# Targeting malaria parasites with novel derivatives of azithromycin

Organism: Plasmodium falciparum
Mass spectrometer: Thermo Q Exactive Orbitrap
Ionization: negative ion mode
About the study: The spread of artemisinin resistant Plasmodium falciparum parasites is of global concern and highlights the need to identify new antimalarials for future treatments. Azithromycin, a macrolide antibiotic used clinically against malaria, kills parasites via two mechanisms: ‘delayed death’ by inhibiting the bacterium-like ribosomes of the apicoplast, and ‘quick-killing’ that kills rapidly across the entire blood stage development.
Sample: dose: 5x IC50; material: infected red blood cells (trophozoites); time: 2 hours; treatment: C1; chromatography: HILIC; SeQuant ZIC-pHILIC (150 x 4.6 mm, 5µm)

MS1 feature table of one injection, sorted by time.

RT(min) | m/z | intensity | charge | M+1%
18.93 | 358.850 | 3.9e4 | - | -
18.98 | 238.901 | 1.4e5 | - | -
18.98 | 541.325 | 1.0e5 | - | -
18.98 | 352.845 | 4.4e4 | - | -
18.98 | 456.828 | 3.8e4 | - | -
19.03 | 542.328 | 3.3e4 | - | -
19.08 | 316.840 | 4.0e4 | - | -
19.10 | 94.981 | 1.5e5 | - | -
19.13 | 214.883 | 3.4e4 | - | -
19.22 | 274.867 | 3.3e4 | - | -
19.25 | 294.857 | 5.9e4 | - | -
19.25 | 358.860 | 3.1e4 | - | -
19.25 | 336.866 | 3.1e4 | - | -
19.30 | 308.059 | 4.3e4 | - | -
19.35 | 336.880 | 4.4e4 | - | -
19.35 | 450.817 | 3.6e4 | - | -
19.35 | 571.284 | 3.4e4 | - | -
19.44 | 260.894 | 4.0e4 | - | -
19.44 | 374.823 | 3.2e4 | - | -
19.47 | 264.899 | 3.1e4 | - | -
19.49 | 336.867 | 3.4e4 | - | -
19.49 | 533.254 | 3.3e4 | - | -
19.50 | 191.020 | 6.0e4 | - | -
19.50 | 516.332 | 3.5e4 | - | -
19.57 | 336.880 | 3.2e4 | - | -
19.62 | 224.916 | 1.4e5 | - | -
19.64 | 531.256 | 3.4e4 | - | -
19.66 | 224.907 | 9.6e4 | - | -
19.66 | 264.911 | 4.1e4 | - | -
19.67 | 240.891 | 4.9e4 | - | -
19.67 | 473.312 | 4.3e4 | - | -
19.69 | 140.978 | 1.0e5 | - | -
19.72 | 122.968 | 1.3e5 | - | -
19.72 | 228.932 | 7.2e4 | - | -
19.72 | 374.830 | 3.7e4 | - | -
19.74 | 288.157 | 5.5e4 | - | -
19.77 | 487.307 | 1.7e5 | - | -
19.77 | 94.981 | 1.5e5 | - | -
19.77 | 489.306 | 5.5e4 | - | -
19.77 | 162.960 | 4.5e4 | - | -
19.77 | 261.138 | 3.9e4 | - | -
19.79 | 346.846 | 6.1e4 | - | -
19.82 | 488.310 | 4.5e4 | - | -
19.84 | 206.950 | 9.1e4 | - | -
19.86 | 88.988 | 1.0e5 | - | -
19.89 | 188.940 | 1.3e5 | - | -
19.92 | 88.988 | 1.0e5 | - | -
19.94 | 206.047 | 3.2e4 | - | -
20.04 | 316.851 | 3.8e4 | - | -
20.04 | 154.966 | 3.8e4 | - | -
20.08 | 94.981 | 1.4e5 | - | -
20.09 | 166.958 | 4.3e4 | - | -
20.09 | 364.848 | 3.4e4 | - | -
20.09 | 336.879 | 3.1e4 | - | -
20.11 | 184.968 | 1.4e5 | - | -
20.11 | 224.166 | 5.0e4 | - | -
20.11 | 208.894 | 3.6e4 | - | -
20.11 | 374.825 | 3.1e4 | - | -
20.18 | 94.981 | 1.4e5 | - | -
20.28 | 352.841 | 3.2e4 | - | -
20.33 | 88.988 | 7.4e4 | - | -
20.35 | 258.892 | 1.5e5 | - | -
20.36 | 94.981 | 1.4e5 | - | -
20.36 | 296.847 | 4.8e4 | - | -
20.40 | 176.943 | 3.9e4 | - | -
20.41 | 294.870 | 4.0e4 | - | -
20.46 | 94.981 | 1.3e5 | - | -
20.58 | 352.841 | 3.3e4 | - | -
20.60 | 280.873 | 9.9e4 | - | -
20.79 | 94.981 | 1.3e5 | - | -
20.89 | 328.879 | 6.2e4 | - | -
20.89 | 140.966 | 4.7e4 | - | -
21.01 | 307.152 | 1.2e5 | - | -
21.13 | 446.794 | 4.4e4 | - | -
21.19 | 569.266 | 5.0e4 | 1 | 43
21.33 | 94.981 | 1.0e5 | - | -
21.38 | 249.146 | 4.3e4 | - | -
21.40 | 117.929 | 3.8e4 | - | -
21.45 | 281.872 | 4.4e4 | - | -
21.45 | 194.906 | 4.2e4 | - | -
21.50 | 258.882 | 9.0e4 | - | -
21.52 | 226.886 | 6.5e4 | - | -
21.52 | 382.816 | 5.2e4 | - | -
21.54 | 324.853 | 4.7e4 | - | -
21.55 | 320.849 | 3.1e4 | - | -
21.57 | 292.857 | 5.2e4 | - | -
21.61 | 358.830 | 4.3e4 | - | -
21.62 | 250.880 | 4.9e4 | - | -
21.62 | 340.828 | 3.5e4 | - | -
21.64 | 300.853 | 3.3e4 | - | -
21.66 | 270.878 | 5.0e4 | - | -
21.66 | 288.887 | 3.7e4 | - | -
21.67 | 303.862 | 4.0e4 | - | -
21.69 | 328.835 | 4.9e4 | - | -
21.73 | 388.835 | 4.6e4 | - | -
21.74 | 255.901 | 3.5e4 | - | -
21.76 | 282.869 | 7.4e4 | - | -
21.76 | 253.889 | 3.9e4 | - | -
21.76 | 180.959 | 3.4e4 | - | -
21.76 | 362.855 | 3.1e4 | - | -
